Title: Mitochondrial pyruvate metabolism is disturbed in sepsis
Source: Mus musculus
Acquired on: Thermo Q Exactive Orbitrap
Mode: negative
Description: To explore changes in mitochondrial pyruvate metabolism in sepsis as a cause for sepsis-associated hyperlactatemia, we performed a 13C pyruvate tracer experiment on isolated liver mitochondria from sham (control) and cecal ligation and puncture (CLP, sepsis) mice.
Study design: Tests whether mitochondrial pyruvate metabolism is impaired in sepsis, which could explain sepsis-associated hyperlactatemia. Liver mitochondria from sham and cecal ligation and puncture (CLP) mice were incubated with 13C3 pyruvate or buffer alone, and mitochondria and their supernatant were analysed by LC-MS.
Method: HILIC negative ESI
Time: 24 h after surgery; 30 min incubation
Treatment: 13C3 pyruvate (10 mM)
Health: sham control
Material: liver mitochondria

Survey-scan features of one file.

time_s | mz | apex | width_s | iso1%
752 | 118.041 | 4.8e5 | 22 | -
754 | 130.944 | 1.1e7 | 10 | 1
754 | 212.075 | 1.1e7 | 5 | -
754 | 154.015 | 2.4e6 | 21 | -
754 | 147.030 | 6.4e5 | 14 | -
756 | 202.072 | 8.3e6 | 16 | -
756 | 181.050 | 7.4e5 | 17 | -
756 | 112.040 | 4.8e5 | 131 | -
757 | 212.075 | 1.1e7 | 3 | -
757 | 155.002 | 7.0e6 | 6 | -
758 | 211.066 | 1.8e6 | 18 | -
759 | 212.075 | 1.2e7 | 3 | -
759 | 209.059 | 4.7e5 | 17 | -
760 | 138.056 | 6.6e5 | 21 | -
762 | 113.022 | 7.9e5 | 31 | -
763 | 130.944 | 1.1e7 | 10 | -
763 | 155.002 | 7.3e6 | 61 | -
763 | 113.024 | 4.5e6 | 144 | -
763 | 144.067 | 2.4e6 | 154 | 7
763 | 114.092 | 2.1e6 | 63 | -
763 | 150.076 | 1.5e6 | 16 | -
763 | 353.160 | 5.0e5 | 20 | -
764 | 210.077 | 5.3e5 | 66 | -
765 | 212.075 | 1.3e7 | 7 | -
765 | 157.051 | 9.3e5 | 131 | -
766 | 198.077 | 8.6e5 | 50 | -
768 | 147.030 | 8.0e5 | 13 | -
768 | 228.087 | 4.7e5 | 51 | -
769 | 139.040 | 4.9e5 | 41 | -
770 | 432.046 | 1.2e6 | 61 | -
771 | 117.019 | 4.5e6 | 25 | -
771 | 169.048 | 2.5e6 | 48 | -
771 | 141.056 | 2.5e6 | 143 | 10
771 | 115.004 | 1.4e6 | 22 | -
771 | 230.175 | 7.3e5 | 102 | -
773 | 304.096 | 7.6e5 | 17 | -
775 | 212.075 | 1.3e7 | 6 | -
775 | 89.049 | 7.9e5 | 44 | -
775 | 302.159 | 7.2e5 | 93 | -
776 | 129.056 | 5.1e6 | 111 | -
776 | 242.139 | 2.4e6 | 101 | -
776 | 147.030 | 1.0e6 | 9 | -
776 | 87.046 | 1.4e6 | 6 | -
776 | 379.121 | 6.9e5 | 5 | -
777 | 130.944 | 8.6e6 | 4 | -
778 | 88.048 | 8.1e6 | 70 | -
779 | 212.075 | 1.2e7 | 3 | -
779 | 379.121 | 1.1e6 | 6 | -
779 | 612.350 | 8.0e5 | 28 | -
782 | 130.944 | 8.2e6 | 2 | -
784 | 130.944 | 8.2e6 | 5 | -
784 | 147.030 | 9.4e5 | 7 | -
785 | 212.075 | 1.5e7 | 5 | -
785 | 116.928 | 1.4e7 | 11 | -
785 | 167.069 | 2.0e6 | 2 | -
785 | 169.050 | 1.9e6 | 67 | -
785 | 379.144 | 1.4e6 | 15 | -
785 | 125.061 | 1.1e6 | 126 | -
785 | 238.108 | 9.2e5 | 93 | -
785 | 145.074 | 4.9e5 | 3 | -
786 | 379.154 | 4.9e5 | 20 | -
788 | 112.986 | 1.2e7 | 19 | -
788 | 117.019 | 5.7e6 | 15 | -
788 | 127.040 | 3.5e6 | 75 | 7
789 | 380.132 | 2.0e6 | 26 | -
790 | 578.329 | 1.1e6 | 37 | -
791 | 117.019 | 7.1e6 | 3 | -
791 | 803.240 | 5.5e5 | 28 | -
792 | 117.019 | 8.6e6 | 2 | -
792 | 99.009 | 1.2e6 | 5 | -
792 | 119.026 | 1.2e6 | 3 | -
793 | 781.259 | 1.0e6 | 19 | 32
793 | 94.786 | 5.1e5 | 23 | -
794 | 401.116 | 1.3e7 | 30 | -
794 | 759.277 | 6.3e5 | 12 | 43
795 | 479.060 | 2.1e6 | 18 | -
795 | 402.120 | 2.1e6 | 29 | -
795 | 379.121 | 1.9e6 | 10 | -
796 | 379.123 | 1.9e6 | 5 | -
796 | 147.030 | 1.4e6 | 11 | -
796 | 103.004 | 3.4e6 | 27 | -
797 | 436.052 | 5.9e5 | 28 | -
798 | 120.029 | 6.9e6 | 5 | -
798 | 115.040 | 6.8e6 | 81 | -
798 | 147.030 | 1.5e6 | 2 | -
798 | 611.144 | 1.1e6 | 20 | 28
799 | 379.123 | 1.4e6 | 5 | -
799 | 116.928 | 1.3e7 | 9 | -
802 | 120.029 | 1.0e7 | 4 | -
802 | 212.075 | 1.4e7 | 12 | -
802 | 150.056 | 1.0e6 | 316 | -
803 | 423.098 | 7.1e5 | 48 | -
803 | 146.046 | 6.3e5 | 29 | -
804 | 126.020 | 7.7e5 | 36 | -
804 | 87.044 | 6.7e5 | 5 | -
805 | 76.040 | 8.2e5 | 16 | -
806 | 247.056 | 5.4e5 | 20 | -
807 | 116.928 | 1.5e7 | 4 | -
807 | 112.986 | 1.3e7 | 21 | 2
807 | 120.029 | 1.3e7 | 6 | 1
807 | 119.026 | 7.1e6 | 17 | -
809 | 115.040 | 1.5e7 | 11 | -
809 | 141.017 | 1.5e7 | 10 | -
809 | 190.054 | 7.2e5 | 19 | -
809 | 133.014 | 9.9e6 | 10 | -
809 | 130.944 | 8.8e6 | 12 | -
809 | 226.108 | 1.1e6 | 36 | 14
809 | 192.061 | 6.5e5 | 17 | -
810 | 116.928 | 1.5e7 | 10 | -
811 | 261.072 | 6.4e5 | 20 | -
811 | 212.910 | 6.3e5 | 24 | -
813 | 133.014 | 1.4e7 | 4 | -
815 | 228.196 | 5.6e5 | 83 | -
815 | 212.075 | 1.5e7 | 8 | -
815 | 182.082 | 9.3e5 | 88 | -
815 | 274.165 | 9.2e5 | 93 | -
816 | 141.017 | 1.5e7 | 3 | -
816 | 417.081 | 5.7e6 | 15 | 14
816 | 629.135 | 1.0e6 | 20 | 25
816 | 217.002 | 8.5e5 | 21 | -
817 | 116.928 | 1.5e7 | 2 | -
817 | 130.944 | 8.8e6 | 5 | -
817 | 191.019 | 1.7e6 | 70 | -
819 | 251.055 | 4.8e5 | 23 | -
821 | 212.075 | 1.5e7 | 6 | -
821 | 137.028 | 1.0e7 | 3 | -
822 | 90.019 | 1.6e7 | 4 | -
822 | 191.092 | 1.2e6 | 47 | -
823 | 179.035 | 8.9e5 | 27 | -
825 | 136.024 | 1.4e7 | 5 | -
825 | 130.944 | 8.3e6 | 17 | -
825 | 433.054 | 2.5e6 | 19 | 15
826 | 161.082 | 1.2e6 | 69 | -
826 | 136.052 | 5.2e6 | 7 | -
827 | 91.059 | 4.7e5 | 14 | -
829 | 147.030 | 1.4e7 | 12 | -
829 | 136.052 | 5.6e6 | 10 | -
829 | 118.050 | 1.3e6 | 20 | -
830 | 147.030 | 1.4e7 | 3 | -
830 | 134.045 | 1.2e6 | 18 | -
831 | 587.030 | 8.6e5 | 20 | -
832 | 565.048 | 7.7e6 | 21 | 16
832 | 212.075 | 1.6e7 | 29 | -
832 | 147.030 | 1.5e7 | 5 | -
833 | 116.928 | 1.4e7 | 6 | -
833 | 118.014 | 1.6e6 | 18 | -
833 | 119.017 | 2.5e6 | 20 | -
834 | 152.047 | 8.3e6 | 3 | -
834 | 209.076 | 8.4e5 | 20 | -
835 | 135.021 | 1.0e7 | 20 | -
835 | 134.018 | 4.7e6 | 29 | -
836 | 628.056 | 8.6e5 | 23 | -
836 | 606.074 | 1.3e7 | 21 | 19
837 | 134.036 | 8.3e6 | 6 | -
837 | 172.022 | 5.6e5 | 83 | -
838 | 116.928 | 1.5e7 | 3 | -
838 | 129.019 | 5.6e6 | 25 | -
838 | 115.004 | 4.8e6 | 61 | 8
838 | 143.071 | 4.1e6 | 85 | -
838 | 158.082 | 3.1e6 | 57 | -
838 | 166.051 | 5.3e5 | 55 | -
838 | 351.055 | 4.7e5 | 18 | -
839 | 535.037 | 6.4e5 | 20 | -
840 | 252.123 | 6.6e5 | 54 | -
841 | 134.036 | 9.4e6 | 13 | -
841 | 89.043 | 2.1e6 | 17 | -
841 | 132.029 | 1.8e6 | 17 | -
841 | 135.019 | 6.4e5 | 34 | -
841 | 136.024 | 1.5e7 | 3 | -
842 | 150.040 | 7.7e6 | 7 | -
843 | 197.043 | 2.6e6 | 37 | -
844 | 167.066 | 7.2e5 | 18 | -
844 | 150.040 | 9.4e6 | 14 | -
844 | 129.019 | 6.0e6 | 17 | 5
844 | 151.043 | 2.3e6 | 20 | -
845 | 154.051 | 6.8e5 | 22 | -
845 | 163.025 | 5.6e5 | 35 | -
848 | 116.928 | 1.4e7 | 5 | -
848 | 169.012 | 9.2e5 | 49 | -
848 | 145.014 | 1.2e7 | 6 | -
850 | 172.958 | 2.9e6 | 144 | -
851 | 130.944 | 8.4e6 | 13 | -
851 | 144.067 | 2.5e6 | 25 | -
851 | 254.103 | 2.0e6 | 47 | 15
851 | 154.947 | 6.3e5 | 84 | -
851 | 210.038 | 1.1e6 | 18 | -
851 | 270.058 | 5.0e5 | 13 | -
852 | 202.108 | 1.2e7 | 17 | -
853 | 101.024 | 1.3e7 | 63 | -
853 | 128.035 | 2.9e6 | 24 | 5
853 | 170.046 | 1.0e6 | 20 | -
853 | 287.980 | 7.8e5 | 23 | -
853 | 190.060 | 6.0e5 | 17 | -
853 | 116.928 | 1.5e7 | 7 | -
855 | 161.045 | 7.3e6 | 230 | -
855 | 131.035 | 7.0e6 | 54 | 6
855 | 286.165 | 6.8e5 | 134 | -
856 | 101.024 | 1.4e7 | 3 | -
856 | 130.944 | 8.9e6 | 14 | -
856 | 155.002 | 6.4e6 | 41 | -
